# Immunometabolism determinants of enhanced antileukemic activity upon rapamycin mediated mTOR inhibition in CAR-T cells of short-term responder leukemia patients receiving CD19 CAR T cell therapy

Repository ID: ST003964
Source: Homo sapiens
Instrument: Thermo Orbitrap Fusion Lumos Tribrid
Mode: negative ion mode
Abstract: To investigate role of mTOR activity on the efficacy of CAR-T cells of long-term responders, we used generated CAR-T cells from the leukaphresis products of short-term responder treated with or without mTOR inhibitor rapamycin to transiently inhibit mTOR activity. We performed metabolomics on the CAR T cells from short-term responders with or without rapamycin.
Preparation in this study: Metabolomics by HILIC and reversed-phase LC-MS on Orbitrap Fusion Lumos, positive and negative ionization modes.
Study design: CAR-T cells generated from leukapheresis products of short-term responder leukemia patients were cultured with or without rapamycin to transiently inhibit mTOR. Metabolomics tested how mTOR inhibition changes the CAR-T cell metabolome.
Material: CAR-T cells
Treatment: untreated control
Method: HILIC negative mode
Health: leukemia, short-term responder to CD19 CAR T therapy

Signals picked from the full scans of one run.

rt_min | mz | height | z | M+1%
5.29 | 779.580 | 4.4e4 | - | -
5.30 | 179.054 | 1.8e5 | - | -
5.31 | 147.012 | 6.4e4 | - | -
5.31 | 114.921 | 4.1e4 | - | -
5.32 | 750.545 | 4.3e5 | 1 | 48
5.32 | 778.576 | 7.2e4 | - | -
5.33 | 748.530 | 3.6e5 | 1 | 48
5.33 | 776.561 | 1.5e5 | 1 | 49
5.33 | 226.145 | 6.5e4 | - | -
5.33 | 112.982 | 6.2e4 | - | -
5.34 | 287.979 | 2.4e5 | - | -
5.34 | 112.981 | 6.6e4 | - | -
5.35 | 116.934 | 9.4e4 | - | -
5.37 | 122.980 | 1.6e5 | - | -
5.37 | 279.039 | 9.4e4 | - | -
5.37 | 158.947 | 5.4e4 | - | -
5.37 | 122.089 | 5.2e4 | - | -
5.39 | 123.979 | 4.2e5 | - | -
5.40 | 95.025 | 1.6e5 | - | -
5.40 | 116.934 | 8.7e4 | - | -
5.40 | 88.014 | 4.1e4 | - | -
5.41 | 122.978 | 1.9e5 | - | -
5.41 | 288.009 | 1.1e5 | - | -
5.41 | 112.990 | 9.6e4 | - | -
5.42 | 245.078 | 1.7e5 | - | -
5.42 | 303.083 | 6.7e4 | - | -
5.43 | 746.515 | 2.2e5 | 1 | 53
5.43 | 736.530 | 4.9e4 | - | -
5.44 | 124.980 | 1.6e5 | - | -
5.44 | 341.966 | 1.3e5 | - | -
5.44 | 122.970 | 1.3e5 | - | -
5.44 | 112.989 | 9.4e4 | - | -
5.44 | 306.058 | 7.5e4 | - | -
5.44 | 366.154 | 4.7e4 | - | -
5.45 | 153.982 | 5.6e4 | - | -
5.45 | 113.055 | 4.9e4 | - | -
5.46 | 160.937 | 1.3e5 | - | -
5.46 | 288.029 | 4.7e4 | - | -
5.47 | 87.009 | 5.6e5 | - | -
5.47 | 127.051 | 7.7e4 | - | -
